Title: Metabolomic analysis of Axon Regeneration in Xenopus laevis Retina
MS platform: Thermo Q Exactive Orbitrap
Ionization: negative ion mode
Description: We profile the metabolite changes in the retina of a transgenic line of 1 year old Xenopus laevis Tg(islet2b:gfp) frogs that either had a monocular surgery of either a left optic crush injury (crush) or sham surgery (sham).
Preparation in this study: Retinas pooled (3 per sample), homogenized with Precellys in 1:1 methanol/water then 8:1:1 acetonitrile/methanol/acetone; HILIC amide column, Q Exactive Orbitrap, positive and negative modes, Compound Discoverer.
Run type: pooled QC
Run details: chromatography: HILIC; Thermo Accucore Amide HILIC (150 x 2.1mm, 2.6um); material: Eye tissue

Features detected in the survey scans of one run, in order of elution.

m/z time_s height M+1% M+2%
305.963 813 2.1e3 - -
127.896 813 2.0e3 - -
197.038 813 1.8e3 - -
215.868 813 1.4e3 - -
257.919 813 1.4e3 - -
122.008 813 1.3e3 - -
87.718 813 1.3e3 - -
222.811 813 1.1e3 - -
239.760 813 1.1e3 - -
172.870 813 1.1e3 - -
110.898 813 1.0e3 - -
139.896 813 9.9e2 - -
230.900 813 8.8e2 - -
184.019 813 7.9e2 - -
169.928 813 7.8e2 - -
447.672 813 7.6e2 - -
158.938 813 7.5e2 - -
80.974 815 1.0e5 - -
134.864 815 9.5e4 - -
201.801 815 7.0e4 2 8
134.865 815 5.7e4 - -
256.049 815 4.6e4 11 37
82.971 815 3.9e4 - -
205.839 815 3.8e4 - -
207.836 815 3.8e4 - -
119.034 815 3.6e4 - -
218.093 815 3.6e4 12 -
193.815 815 3.4e4 - -
221.852 815 3.4e4 - -
255.822 815 3.1e4 - -
235.083 815 3.0e4 - -
92.006 815 2.9e4 - -
180.972 815 2.9e4 - -
257.819 815 2.9e4 - -
158.846 815 2.8e4 - -
127.000 815 2.6e4 - -
187.860 815 2.4e4 - -
155.873 815 2.0e4 - -
123.901 815 1.6e4 - -
189.857 815 1.6e4 - -
441.681 815 1.6e4 - -
136.861 815 1.5e4 - -
439.684 815 1.5e4 - -
248.960 815 1.5e4 - -
166.832 815 1.3e4 - -
209.833 815 1.3e4 - -
170.870 815 1.3e4 - -
163.839 815 1.3e4 - -
129.975 815 1.3e4 - -
93.007 815 1.2e4 - -
223.849 815 1.1e4 - -
159.844 815 1.0e4 - -
107.993 815 1.0e4 - -
172.867 815 9.6e3 - -
204.944 815 9.5e3 - -
259.816 815 9.4e3 - -
194.988 815 9.4e3 - -
443.678 815 9.3e3 - -
421.227 815 9.0e3 20 -
146.965 815 8.8e3 - -
119.946 815 8.5e3 - -
262.976 815 8.4e3 - -
180.899 815 8.1e3 - -
157.872 815 8.0e3 - -
184.886 815 7.8e3 - -
186.103 815 7.6e3 - -
381.160 815 7.2e3 - -
214.134 815 6.7e3 - -
188.897 815 6.1e3 - -
170.943 815 6.0e3 - -
125.899 815 5.9e3 - -
437.687 815 5.5e3 - -
148.006 815 5.4e3 - -
169.873 815 5.4e3 - -
194.915 815 5.3e3 - -
221.800 815 5.2e3 - -
140.912 815 5.2e3 - -
186.883 815 5.1e3 - -
125.898 815 5.0e3 - -
200.119 815 4.9e3 - -
238.931 815 4.8e3 - -
469.713 815 4.6e3 - -
189.931 815 4.6e3 - -
330.964 815 4.5e3 - -
157.870 815 4.3e3 - -
467.715 815 4.2e3 - -
116.003 815 4.1e3 - -
171.870 815 4.0e3 - -
182.988 815 3.9e3 - -
179.902 815 3.9e3 - -
218.959 815 3.9e3 - -
188.971 815 3.9e3 - -
177.844 815 3.9e3 - -
142.909 815 3.8e3 - -
223.798 815 3.7e3 - -
190.894 815 3.5e3 - -
418.605 815 3.5e3 - -
220.814 815 3.5e3 - -
142.896 815 3.4e3 - -
173.084 815 3.4e3 - -
325.184 815 3.4e3 - -
471.710 815 3.3e3 - -
116.927 815 3.3e3 - -
166.915 815 3.3e3 - -
445.675 815 3.3e3 - -
165.836 815 3.2e3 - -
179.841 815 3.2e3 - -
411.653 815 3.1e3 - -
196.946 815 3.1e3 - -
250.112 815 3.1e3 - -
311.169 815 3.1e3 - -
167.931 815 3.0e3 - -
136.891 815 3.0e3 - -
182.022 815 2.9e3 - -
416.608 815 2.8e3 - -
231.071 815 2.8e3 - -
298.943 815 2.7e3 - -
159.869 815 2.7e3 - -
144.922 815 2.7e3 - -
236.096 815 2.7e3 - -
169.833 815 2.7e3 - -
217.860 815 2.7e3 - -
168.912 815 2.6e3 - -
222.080 815 2.6e3 - -
172.940 815 2.6e3 - -
118.000 815 2.6e3 - -
203.844 815 2.5e3 - -
183.889 815 2.5e3 - -
121.943 815 2.5e3 - -
116.971 815 2.5e3 - -
163.846 815 2.4e3 - -
383.157 815 2.3e3 - -
256.822 815 2.2e3 - -
278.073 815 2.1e3 - -
114.989 815 2.0e3 - -
157.862 815 2.0e3 - -
185.886 815 2.0e3 - -
150.886 815 2.0e3 - -
420.602 815 1.9e3 - -
156.996 815 1.9e3 - -
152.883 815 1.9e3 - -
253.827 815 1.9e3 - -
128.877 815 1.8e3 - -
209.004 815 1.8e3 - -
141.016 815 1.7e3 - -
166.834 815 1.7e3 - -
162.902 815 1.7e3 - -
108.901 815 1.7e3 - -
160.915 815 1.7e3 - -
258.819 815 1.6e3 - -
225.846 815 1.6e3 - -
70.945 815 1.6e3 - -
256.994 815 1.6e3 - -
282.067 815 1.6e3 - -
228.903 815 1.6e3 - -
240.004 815 1.5e3 - -
144.034 815 1.5e3 - -
473.706 815 1.4e3 - -
229.884 815 1.4e3 - -
384.935 815 1.4e3 - -
265.951 815 1.3e3 - -
146.907 815 1.3e3 - -
465.718 815 1.3e3 - -
178.815 815 1.3e3 - -
231.881 815 1.2e3 - -
192.051 815 1.0e3 - -
145.949 815 9.9e2 - -
117.018 815 9.8e2 - -
114.016 815 8.9e2 - -
135.912 815 7.1e2 - -
158.990 817 1.6e4 - -
94.989 817 1.1e4 - -
96.986 817 3.2e3 - -
96.959 817 2.5e3 - -
247.890 817 1.6e3 - -
254.997 817 1.5e3 - -
156.056 817 9.6e2 - -
107.993 824 3.8e3 - -
160.841 826 1.9e4 - -
134.864 834 1.1e5 - -
82.953 834 1.0e5 - -
164.835 834 9.4e4 - -
105.018 834 7.5e4 - -
257.819 834 5.2e4 - -
255.822 834 5.1e4 - -
136.862 834 4.9e4 - -
193.815 834 4.4e4 - -
219.855 834 3.4e4 - -
221.852 834 3.3e4 - -
155.873 834 3.0e4 - -
123.901 834 2.5e4 - -
441.681 834 2.4e4 - -
180.972 834 2.3e4 - -
439.684 834 2.2e4 - -
119.034 834 2.1e4 - -
161.841 834 2.0e4 - -
158.846 834 1.8e4 - -
92.006 834 1.8e4 - -
259.816 834 1.7e4 - -
136.861 834 1.7e4 - -
127.000 834 1.6e4 - -
128.958 834 1.5e4 - -
443.678 834 1.5e4 - -
159.844 834 1.4e4 - -
248.960 834 1.3e4 - -
223.849 834 1.2e4 - -
187.860 834 1.1e4 - -
146.965 834 1.1e4 - -
92.927 834 1.1e4 - -
166.832 834 1.0e4 - -
157.871 834 1.0e4 - -
437.687 834 1.0e4 - -
125.899 834 9.9e3 - -
163.838 834 8.8e3 - -
138.859 834 8.0e3 - -
170.870 834 7.5e3 - -
94.989 834 7.2e3 - -
119.946 834 7.2e3 - -
469.712 834 7.1e3 - -
93.007 834 6.8e3 - -
189.857 834 6.7e3 - -
467.715 834 6.3e3 - -
94.924 834 6.0e3 - -
125.898 834 6.0e3 - -
197.802 834 5.6e3 - -
445.675 834 5.4e3 - -
140.912 834 5.2e3 - -
190.928 834 4.6e3 - -
316.948 834 4.3e3 - -
179.902 834 4.1e3 - -
223.798 834 4.1e3 - -
238.931 834 3.9e3 - -
171.870 834 3.9e3 - -
180.899 834 3.8e3 - -
116.003 834 3.8e3 - -
127.896 834 3.6e3 - -
172.867 834 3.6e3 - -
418.605 834 3.5e3 - -
142.909 834 3.3e3 - -
422.230 834 3.3e3 - -
121.943 834 2.9e3 - -
118.930 834 2.8e3 - -
174.955 834 2.4e3 - -
130.956 834 2.2e3 - -
105.959 834 2.1e3 - -
96.986 834 2.0e3 - -
116.971 834 2.0e3 - -
195.804 834 1.9e3 - -
143.990 834 1.2e3 - -
114.016 834 1.0e3 - -
245.984 834 9.9e2 - -
141.016 834 9.5e2 - -
91.000 834 8.0e2 - -
207.829 834 6.8e2 - -
134.865 837 6.5e4 - -
196.811 837 1.5e4 - -
156.056 837 1.9e3 - -
180.878 837 1.7e3 - -
134.894 839 1.4e4 - -
164.835 843 3.7e4 - -
84.950 843 3.0e4 - -
91.002 843 1.1e4 - -
161.841 843 1.1e4 - -
127.000 843 1.0e4 - -
105.959 843 4.4e3 - -
789.435 843 1.2e3 - -
82.953 846 9.0e4 - -
158.990 846 1.9e4 5 -
180.972 846 1.5e4 - -
178.880 846 1.3e4 - -
157.870 846 7.4e3 - -
164.838 846 4.8e3 - -
135.894 846 3.1e3 - -
135.019 846 2.4e3 - -
218.987 846 1.1e3 - -
789.462 846 9.9e2 - -
162.981 847 1.9e4 - -
102.956 849 2.2e4 - -
94.924 849 1.5e4 - -
107.993 849 1.4e4 - -
158.846 849 1.2e4 - -
221.800 849 5.3e3 - -
204.944 849 2.6e3 - -
192.928 849 2.1e3 - -
90.993 849 1.5e3 - -
186.883 849 1.4e3 - -
90.979 849 1.3e3 - -
144.922 851 1.5e4 - -
136.891 851 1.0e4 - -
209.948 851 6.9e2 - -
134.864 853 1.0e5 - -
105.018 853 9.0e4 4 -
198.808 853 3.1e4 - -
158.990 853 2.9e4 3 -
197.802 853 1.0e4 - -
162.841 853 9.0e3 - -
135.970 853 8.5e3 - -
105.959 853 7.3e3 - -
159.868 853 6.7e3 - -
184.886 853 2.8e3 - -
160.915 853 2.8e3 - -
144.894 853 2.2e3 - -
169.834 853 2.1e3 - -
184.019 853 1.9e3 - -
185.886 853 1.8e3 - -
114.016 853 1.8e3 - -
162.912 853 1.7e3 - -
265.951 853 1.6e3 - -
172.842 853 1.5e3 - -
412.967 853 1.5e3 - -
229.884 853 1.4e3 - -
135.075 853 1.4e3 - -
211.973 853 1.4e3 - -
272.062 853 1.3e3 - -
217.962 853 1.3e3 - -
217.865 853 1.2e3 - -
252.947 853 1.2e3 - -
143.990 853 1.2e3 - -
129.018 853 1.0e3 - -
186.886 853 1.0e3 - -
312.172 853 9.3e2 - -
328.055 853 9.2e2 - -
182.929 853 7.9e2 - -
321.103 853 6.6e2 - -
118.899 856 6.9e2 - -
218.093 858 6.8e4 - -
119.034 858 2.4e4 - -
212.979 858 2.3e4 - -
129.975 858 1.3e4 - -
256.822 858 5.8e3 - -
258.819 858 4.8e3 - -
164.926 858 3.7e3 - -
174.955 858 3.6e3 - -
89.023 858 2.9e3 - -
188.971 858 2.6e3 - -
219.845 858 2.3e3 - -
193.918 858 2.2e3 - -
137.008 858 2.1e3 - -
181.837 858 1.3e3 - -
306.919 858 1.2e3 - -
192.051 858 1.2e3 - -
87.717 858 1.2e3 - -
195.820 858 1.1e3 - -
136.892 858 1.1e3 - -
165.985 858 7.5e2 - -
155.873 860 9.2e4 - -
134.865 860 9.2e4 - -
257.819 860 9.0e4 - -
255.822 860 8.6e4 - -
164.835 860 8.6e4 - -
136.862 860 7.2e4 - -
439.684 860 5.7e4 5 101
84.950 860 5.5e4 - -
123.901 860 5.5e4 - -
207.836 860 5.2e4 3 32
205.839 860 4.7e4 3 -
219.855 860 4.0e4 - -
221.852 860 3.8e4 - -
443.678 860 3.5e4 5 40
157.871 860 3.2e4 - -
259.816 860 3.1e4 - -
161.841 860 2.8e4 - -
125.899 860 2.7e4 - -
136.861 860 2.5e4 - -
437.687 860 2.5e4 - -
159.844 860 2.2e4 - -
157.870 860 2.0e4 - -
158.846 860 1.9e4 - -
125.898 860 1.8e4 - -
102.956 860 1.8e4 - -
413.650 860 1.7e4 - -
411.653 860 1.7e4 - -
127.000 860 1.5e4 - -
128.958 860 1.5e4 - -
221.800 860 1.5e4 - -
159.869 860 1.4e4 - -
223.798 860 1.4e4 - -
163.838 860 1.2e4 - -
467.715 860 1.2e4 - -
138.859 860 1.2e4 - -
469.712 860 1.2e4 - -
164.838 860 1.1e4 - -
194.988 860 1.1e4 - -
166.832 860 9.7e3 - -
418.605 860 8.9e3 - -
169.873 860 8.2e3 - -
471.710 860 8.1e3 - -
187.860 860 8.0e3 - -
127.896 860 7.8e3 - -
416.608 860 7.7e3 - -
197.811 860 7.4e3 - -
146.907 860 6.9e3 - -
179.902 860 6.9e3 - -
189.931 860 6.6e3 - -
225.795 860 6.5e3 - -
179.841 860 6.1e3 - -
170.870 860 5.8e3 - -
171.870 860 5.6e3 - -
465.719 860 5.6e3 - -
420.602 860 5.6e3 - -
